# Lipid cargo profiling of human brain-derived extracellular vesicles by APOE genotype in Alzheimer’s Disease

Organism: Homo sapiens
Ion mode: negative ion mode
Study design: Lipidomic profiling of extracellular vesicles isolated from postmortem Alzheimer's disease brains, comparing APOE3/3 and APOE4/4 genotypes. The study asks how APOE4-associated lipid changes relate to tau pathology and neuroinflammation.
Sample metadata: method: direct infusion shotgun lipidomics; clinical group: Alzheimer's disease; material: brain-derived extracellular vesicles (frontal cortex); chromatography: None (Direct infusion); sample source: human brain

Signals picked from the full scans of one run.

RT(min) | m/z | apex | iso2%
1.83 | 742.941 | 7.2e4 | -
1.83 | 782.532 | 7.1e4 | -
1.83 | 726.947 | 7.0e4 | -
1.83 | 856.537 | 6.9e4 | -
1.83 | 763.526 | 6.9e4 | -
1.83 | 807.538 | 6.8e4 | -
1.83 | 868.952 | 6.7e4 | -
1.83 | 710.623 | 6.7e4 | -
1.83 | 842.628 | 6.5e4 | -
1.83 | 823.566 | 6.5e4 | -
1.83 | 842.549 | 6.4e4 | -
1.83 | 681.504 | 6.2e4 | -
1.83 | 570.466 | 6.2e4 | -
1.83 | 614.528 | 5.9e4 | -
1.83 | 700.602 | 5.9e4 | -
1.83 | 729.564 | 5.8e4 | -
1.83 | 799.566 | 5.6e4 | -
1.83 | 971.944 | 5.5e4 | -
1.83 | 728.526 | 5.4e4 | -
1.83 | 591.403 | 5.4e4 | -
1.83 | 835.569 | 5.4e4 | -
1.83 | 697.610 | 5.4e4 | -
1.83 | 893.538 | 5.1e4 | -
1.83 | 808.511 | 4.8e4 | -
1.83 | 559.953 | 4.7e4 | -
1.83 | 756.556 | 4.6e4 | -
1.83 | 780.592 | 4.6e4 | -
1.83 | 756.519 | 4.6e4 | -
1.83 | 986.936 | 4.4e4 | -
1.83 | 603.531 | 4.3e4 | -
1.83 | 601.323 | 4.0e4 | -
1.84 | 772.551 | 7.2e4 | -
1.84 | 754.517 | 5.2e4 | -
1.84 | 688.267 | 4.8e4 | -
1.84 | 644.558 | 4.6e4 | -
1.84 | 740.524 | 4.1e4 | -
1.84 | 900.527 | 3.6e4 | -
1.84 | 927.938 | 3.3e4 | -
1.84 | 702.545 | 3.0e4 | -
1.87 | 602.529 | 6.8e4 | -
1.87 | 727.474 | 4.5e4 | -
1.87 | 937.942 | 3.3e4 | -
1.87 | 715.305 | 3.2e4 | -
1.90 | 975.836 | 3.3e4 | -
1.92 | 775.533 | 9.1e4 | -
1.92 | 809.517 | 7.9e4 | -
1.92 | 703.521 | 7.5e4 | -
1.92 | 832.515 | 5.8e4 | -
1.92 | 723.479 | 5.2e4 | -
1.92 | 660.236 | 5.0e4 | -
1.92 | 856.499 | 4.9e4 | -
1.92 | 850.524 | 4.5e4 | -
1.92 | 931.639 | 4.5e4 | -
1.92 | 562.315 | 4.4e4 | -
1.92 | 609.950 | 4.2e4 | -
1.92 | 886.510 | 4.0e4 | -
1.92 | 752.536 | 4.0e4 | -
1.92 | 773.554 | 3.8e4 | -
1.92 | 920.945 | 3.7e4 | -
1.92 | 601.461 | 3.6e4 | -
1.92 | 894.945 | 3.4e4 | -
1.92 | 843.632 | 3.4e4 | -
1.93 | 846.504 | 5.3e4 | -
1.93 | 558.406 | 2.5e4 | -
1.94 | 794.568 | 5.1e4 | -
1.94 | 842.953 | 3.1e4 | -
1.95 | 854.502 | 8.5e4 | -
1.95 | 752.559 | 6.0e4 | -
1.95 | 876.652 | 5.0e4 | -
1.95 | 912.463 | 4.1e4 | -
1.95 | 971.945 | 3.6e4 | -
1.95 | 910.466 | 3.5e4 | -
1.95 | 603.532 | 3.4e4 | -
1.95 | 902.547 | 3.3e4 | -
1.96 | 681.579 | 6.2e4 | -
1.96 | 782.567 | 4.5e4 | -
1.96 | 823.629 | 4.1e4 | -
1.96 | 944.806 | 3.7e4 | -
1.96 | 825.525 | 3.1e4 | -
1.96 | 601.323 | 3.0e4 | -
1.96 | 727.474 | 3.0e4 | -
1.96 | 811.569 | 2.9e4 | -
1.96 | 826.583 | 2.9e4 | -
1.97 | 776.944 | 7.0e4 | -
1.97 | 821.517 | 4.1e4 | -
1.97 | 890.687 | 3.9e4 | -
1.97 | 819.552 | 3.8e4 | -
1.97 | 776.962 | 3.5e4 | -
1.97 | 810.493 | 3.4e4 | -
1.97 | 727.529 | 3.3e4 | -
1.97 | 937.942 | 3.1e4 | -
1.97 | 754.553 | 3.0e4 | -
1.98 | 685.592 | 8.7e4 | -
1.98 | 779.521 | 5.1e4 | -
1.98 | 827.494 | 4.0e4 | -
1.98 | 899.530 | 3.8e4 | -
1.98 | 724.529 | 3.3e4 | -
2.01 | 902.936 | 2.1e4 | -
2.04 | 763.512 | 2.7e4 | -
2.05 | 676.950 | 2.9e4 | -
2.07 | 807.552 | 7.9e4 | -
2.07 | 670.592 | 7.5e4 | -
2.07 | 890.603 | 7.1e4 | -
2.07 | 844.948 | 5.4e4 | -
2.07 | 755.542 | 5.1e4 | -
2.07 | 788.583 | 4.9e4 | -
2.07 | 947.515 | 4.2e4 | -
2.07 | 756.554 | 4.1e4 | -
2.07 | 875.613 | 3.8e4 | -
2.07 | 587.319 | 3.8e4 | -
2.07 | 839.642 | 3.8e4 | -
2.07 | 744.954 | 3.7e4 | -
2.07 | 890.688 | 3.7e4 | -
2.07 | 660.236 | 3.7e4 | -
2.07 | 655.564 | 3.5e4 | -
2.07 | 723.480 | 3.5e4 | -
2.07 | 909.642 | 3.2e4 | -
2.07 | 557.321 | 3.2e4 | -
2.08 | 559.954 | 4.0e4 | -
2.08 | 876.652 | 3.9e4 | -
2.08 | 793.559 | 3.5e4 | -
2.08 | 608.321 | 3.3e4 | -
2.08 | 575.445 | 2.6e4 | -
2.08 | 858.947 | 2.5e4 | -
2.11 | 927.938 | 2.8e4 | -
2.12 | 696.607 | 7.0e4 | -
2.12 | 847.663 | 3.9e4 | -
2.12 | 890.669 | 3.6e4 | -
2.12 | 909.873 | 3.3e4 | -
2.12 | 603.532 | 3.2e4 | -
2.13 | 806.547 | 1.2e5 | -
2.13 | 736.506 | 9.5e4 | -
2.13 | 765.553 | 7.0e4 | -
2.13 | 711.981 | 5.1e4 | -
2.13 | 782.568 | 4.8e4 | -
2.13 | 878.667 | 4.7e4 | -
2.13 | 580.363 | 4.3e4 | -
2.13 | 830.554 | 3.7e4 | -
2.13 | 818.489 | 3.2e4 | -
2.14 | 739.004 | 5.6e4 | -
2.14 | 728.525 | 5.5e4 | -
2.16 | 580.326 | 1.3e5 | -
2.16 | 894.626 | 1.3e5 | -
2.16 | 713.997 | 1.3e5 | -
2.16 | 859.664 | 1.3e5 | -
2.16 | 900.625 | 1.3e5 | -
2.16 | 918.666 | 1.3e5 | -
2.16 | 745.503 | 1.3e5 | -
2.16 | 708.438 | 1.2e5 | -
2.16 | 863.640 | 1.2e5 | -
2.16 | 658.239 | 1.2e5 | -
2.16 | 859.535 | 1.2e5 | -
2.16 | 712.989 | 1.2e5 | -
2.16 | 850.637 | 1.2e5 | -
2.16 | 844.609 | 1.2e5 | -
2.16 | 877.628 | 1.1e5 | -
2.16 | 833.519 | 1.1e5 | -
2.16 | 636.352 | 1.1e5 | -
2.16 | 808.527 | 1.1e5 | -
2.16 | 754.538 | 1.1e5 | -
2.16 | 748.501 | 1.0e5 | -
2.16 | 778.540 | 1.0e5 | -
2.16 | 901.546 | 1.0e5 | -
2.16 | 810.565 | 9.9e4 | -
2.16 | 703.520 | 9.9e4 | -
2.16 | 792.555 | 9.6e4 | -
2.16 | 780.517 | 9.5e4 | -
2.16 | 582.284 | 9.2e4 | -
2.16 | 917.542 | 9.2e4 | -
2.16 | 976.931 | 9.1e4 | -
2.16 | 819.519 | 9.1e4 | -
2.16 | 821.535 | 9.0e4 | -
2.16 | 681.504 | 8.8e4 | -
2.16 | 850.524 | 8.4e4 | -
2.16 | 868.951 | 8.4e4 | -
2.16 | 934.539 | 8.0e4 | -
2.16 | 650.368 | 7.2e4 | -
2.16 | 832.514 | 7.2e4 | -
2.16 | 986.936 | 7.1e4 | -
2.16 | 694.475 | 7.1e4 | -
2.16 | 739.509 | 6.8e4 | -
2.16 | 807.538 | 6.7e4 | -
2.16 | 795.519 | 6.7e4 | -
2.16 | 798.531 | 6.1e4 | -
2.16 | 608.321 | 5.7e4 | -
2.16 | 696.374 | 5.7e4 | -
2.16 | 634.336 | 5.5e4 | -
2.16 | 587.319 | 5.4e4 | -
2.16 | 768.958 | 5.3e4 | -
2.16 | 800.508 | 5.2e4 | -
2.16 | 893.538 | 5.2e4 | -
2.16 | 916.621 | 5.2e4 | -
2.16 | 751.529 | 5.1e4 | -
2.16 | 723.479 | 5.1e4 | -
2.16 | 784.514 | 4.9e4 | -
2.16 | 697.611 | 4.9e4 | -
2.16 | 628.563 | 4.8e4 | -
2.16 | 756.519 | 4.7e4 | -
2.16 | 792.955 | 4.7e4 | -
2.16 | 601.323 | 4.6e4 | -
2.16 | 727.474 | 4.4e4 | -
2.16 | 565.440 | 4.3e4 | -
2.16 | 872.530 | 4.2e4 | -
2.16 | 845.631 | 4.2e4 | -
2.16 | 854.555 | 4.2e4 | -
2.16 | 638.368 | 4.2e4 | -
2.16 | 592.362 | 4.2e4 | -
2.22 | 910.466 | 3.2e4 | -
2.22 | 788.583 | 2.7e4 | -
2.22 | 859.627 | 2.6e4 | -
2.23 | 894.946 | 3.8e4 | -
2.23 | 827.563 | 3.4e4 | -
2.23 | 601.461 | 3.4e4 | -
2.24 | 718.538 | 2.8e4 | -
2.26 | 797.566 | 1.3e5 | -
2.26 | 588.494 | 1.3e5 | -
2.26 | 875.659 | 1.1e5 | -
2.26 | 806.547 | 9.8e4 | -
2.26 | 826.516 | 9.8e4 | -
2.26 | 700.502 | 6.5e4 | -
2.26 | 846.504 | 5.7e4 | -
2.26 | 600.533 | 4.8e4 | -
2.26 | 818.628 | 4.1e4 | -
2.26 | 620.357 | 3.7e4 | -
2.26 | 842.952 | 3.5e4 | -
2.26 | 632.492 | 3.5e4 | -
2.26 | 676.949 | 3.3e4 | -
2.26 | 811.569 | 3.2e4 | -
2.27 | 933.536 | 1.3e5 | -
2.27 | 728.562 | 1.2e5 | -
2.27 | 785.554 | 1.2e5 | -
2.27 | 780.534 | 1.2e5 | -
2.27 | 872.676 | 1.2e5 | -
2.27 | 863.640 | 1.1e5 | -
2.27 | 861.662 | 1.1e5 | -
2.27 | 818.549 | 1.1e5 | -
2.27 | 601.499 | 1.1e5 | -
2.27 | 775.533 | 1.0e5 | -
2.27 | 724.486 | 1.0e5 | -
2.27 | 745.503 | 1.0e5 | -
2.27 | 913.582 | 9.7e4 | -
2.27 | 752.560 | 9.7e4 | -
2.27 | 901.546 | 9.6e4 | -
2.27 | 558.333 | 9.5e4 | -
2.27 | 658.527 | 9.4e4 | -
2.27 | 714.302 | 9.2e4 | -
2.27 | 910.555 | 9.2e4 | -
2.27 | 833.554 | 9.1e4 | -
2.27 | 604.516 | 8.8e4 | -
2.27 | 875.679 | 8.8e4 | -
2.27 | 949.530 | 8.8e4 | -
2.27 | 685.592 | 8.5e4 | -
2.27 | 915.644 | 8.5e4 | -
2.27 | 723.517 | 8.2e4 | -
2.27 | 763.570 | 8.2e4 | -
2.27 | 823.531 | 8.1e4 | -
2.27 | 796.514 | 8.1e4 | -
2.27 | 651.477 | 8.0e4 | -
2.27 | 778.518 | 7.8e4 | -
2.27 | 681.579 | 7.5e4 | -
2.27 | 739.511 | 7.4e4 | -
2.27 | 826.491 | 7.4e4 | 47
2.27 | 820.514 | 6.9e4 | -
2.27 | 757.503 | 6.9e4 | -
2.27 | 727.493 | 6.8e4 | -
2.27 | 784.506 | 6.6e4 | -
2.27 | 882.513 | 6.5e4 | -
2.27 | 711.480 | 6.5e4 | -
2.27 | 821.517 | 6.5e4 | -
2.27 | 714.507 | 6.1e4 | -
2.27 | 965.561 | 6.1e4 | -
2.27 | 878.666 | 6.1e4 | -
2.27 | 830.519 | 6.0e4 | -
2.27 | 688.267 | 6.0e4 | -
2.27 | 763.511 | 6.0e4 | -
2.27 | 799.566 | 5.8e4 | -
2.27 | 855.506 | 5.7e4 | -
2.27 | 668.576 | 5.7e4 | -
2.27 | 931.639 | 5.5e4 | -
2.27 | 851.564 | 5.3e4 | -
2.27 | 742.942 | 5.3e4 | -
2.27 | 875.613 | 5.2e4 | -
2.27 | 826.561 | 5.1e4 | -
2.27 | 898.509 | 5.1e4 | -
2.27 | 865.504 | 5.1e4 | -
2.27 | 842.549 | 5.0e4 | -
2.27 | 876.589 | 4.9e4 | -
2.27 | 736.405 | 4.7e4 | -
2.27 | 937.942 | 4.7e4 | -
2.27 | 754.576 | 4.6e4 | -
2.27 | 832.515 | 4.4e4 | -
2.27 | 682.508 | 4.4e4 | -
2.27 | 825.525 | 4.3e4 | -
2.27 | 823.627 | 4.1e4 | -
2.27 | 975.837 | 4.0e4 | -
2.28 | 862.610 | 1.0e5 | -
2.28 | 790.538 | 1.0e5 | -
2.28 | 862.555 | 9.9e4 | -
2.28 | 780.570 | 9.5e4 | -
2.28 | 892.534 | 9.4e4 | -
2.28 | 643.555 | 8.3e4 | -
2.28 | 837.584 | 7.7e4 | -
2.28 | 840.533 | 7.1e4 | -
2.28 | 726.481 | 6.5e4 | -
2.28 | 754.517 | 4.7e4 | -
2.28 | 715.571 | 4.5e4 | -
2.28 | 687.274 | 4.4e4 | -
2.28 | 709.442 | 3.5e4 | -
2.28 | 837.624 | 3.3e4 | -
2.28 | 753.506 | 3.0e4 | -
2.28 | 798.563 | 5.5e4 | -
2.28 | 792.938 | 4.9e4 | -
2.28 | 871.951 | 4.6e4 | -
2.28 | 881.521 | 4.3e4 | -
2.33 | 808.528 | 1.2e5 | -
2.33 | 894.627 | 1.2e5 | -
2.33 | 930.636 | 1.1e5 | -
2.33 | 724.989 | 1.0e5 | -
2.33 | 804.956 | 8.3e4 | -
2.33 | 882.514 | 7.6e4 | -
2.33 | 660.236 | 6.4e4 | -
2.33 | 851.659 | 6.4e4 | -
2.33 | 723.480 | 6.0e4 | -
2.33 | 844.948 | 5.4e4 | -
2.33 | 711.981 | 4.7e4 | -
2.33 | 563.336 | 4.5e4 | -
2.33 | 715.004 | 4.4e4 | -
2.33 | 868.537 | 4.1e4 | -
2.33 | 939.838 | 3.8e4 | -
2.33 | 756.554 | 3.8e4 | -
2.34 | 818.583 | 6.4e4 | -
2.34 | 865.503 | 4.5e4 | -
2.34 | 894.945 | 3.8e4 | -
2.34 | 696.374 | 3.4e4 | -
2.34 | 920.945 | 3.1e4 | -
2.36 | 564.585 | 3.2e4 | -
2.37 | 753.506 | 2.9e4 | -
2.40 | 562.588 | 8.4e4 | -
2.40 | 807.537 | 6.6e4 | -
2.40 | 558.594 | 6.3e4 | -
2.40 | 830.519 | 5.7e4 | -
2.40 | 729.564 | 5.0e4 | -
2.40 | 622.373 | 4.5e4 | -
2.40 | 858.947 | 4.3e4 | -
2.40 | 620.357 | 3.3e4 | -
2.41 | 723.518 | 5.5e4 | -
2.41 | 841.536 | 5.2e4 | -
2.41 | 811.569 | 4.7e4 | -
2.42 | 851.639 | 1.0e5 | -
2.42 | 901.628 | 9.6e4 | -
2.42 | 867.596 | 8.4e4 | -
2.42 | 602.176 | 7.7e4 | -
2.42 | 760.551 | 7.7e4 | -
2.42 | 608.321 | 7.4e4 | -
2.42 | 715.004 | 7.1e4 | -
2.42 | 821.517 | 6.6e4 | -
2.42 | 795.520 | 6.2e4 | -
2.42 | 845.611 | 5.9e4 | -
2.42 | 580.362 | 5.6e4 | -
2.42 | 756.519 | 5.5e4 | -
2.42 | 890.686 | 5.4e4 | -
2.42 | 634.337 | 5.4e4 | -
2.42 | 823.629 | 5.0e4 | -
2.42 | 879.671 | 4.9e4 | -
2.42 | 949.566 | 4.9e4 | -
2.42 | 838.525 | 4.6e4 | -
2.42 | 855.506 | 4.6e4 | -
2.42 | 781.573 | 4.6e4 | -
2.42 | 896.492 | 4.5e4 | -
2.42 | 628.563 | 4.5e4 | -
2.44 | 658.572 | 6.0e4 | -
2.45 | 739.510 | 5.8e4 | -
2.45 | 592.363 | 5.7e4 | -
2.45 | 845.631 | 5.7e4 | -
2.45 | 682.508 | 5.1e4 | -
2.45 | 847.663 | 5.0e4 | -
2.45 | 838.596 | 3.9e4 | -
2.49 | 850.637 | 1.2e5 | -
2.49 | 850.647 | 1.1e5 | -
2.49 | 850.666 | 1.1e5 | -
2.49 | 670.592 | 9.8e4 | -
2.49 | 627.476 | 7.6e4 | -
2.49 | 911.567 | 7.5e4 | -
2.49 | 751.529 | 7.5e4 | -
2.49 | 599.321 | 7.2e4 | -
2.49 | 819.616 | 6.8e4 | -
2.49 | 752.535 | 6.1e4 | -
2.49 | 937.942 | 5.9e4 | -
2.49 | 594.379 | 5.7e4 | -
2.49 | 753.505 | 5.3e4 | -
2.49 | 696.373 | 5.2e4 | -
2.49 | 960.937 | 1.3e5 | -
2.49 | 992.925 | 1.3e5 | -
2.49 | 844.609 | 1.3e5 | -
2.49 | 599.529 | 1.3e5 | -
2.49 | 575.482 | 1.2e5 | -
2.49 | 556.317 | 1.2e5 | -
2.49 | 721.503 | 1.2e5 | -
2.49 | 862.609 | 1.2e5 | -
2.49 | 808.527 | 1.2e5 | -
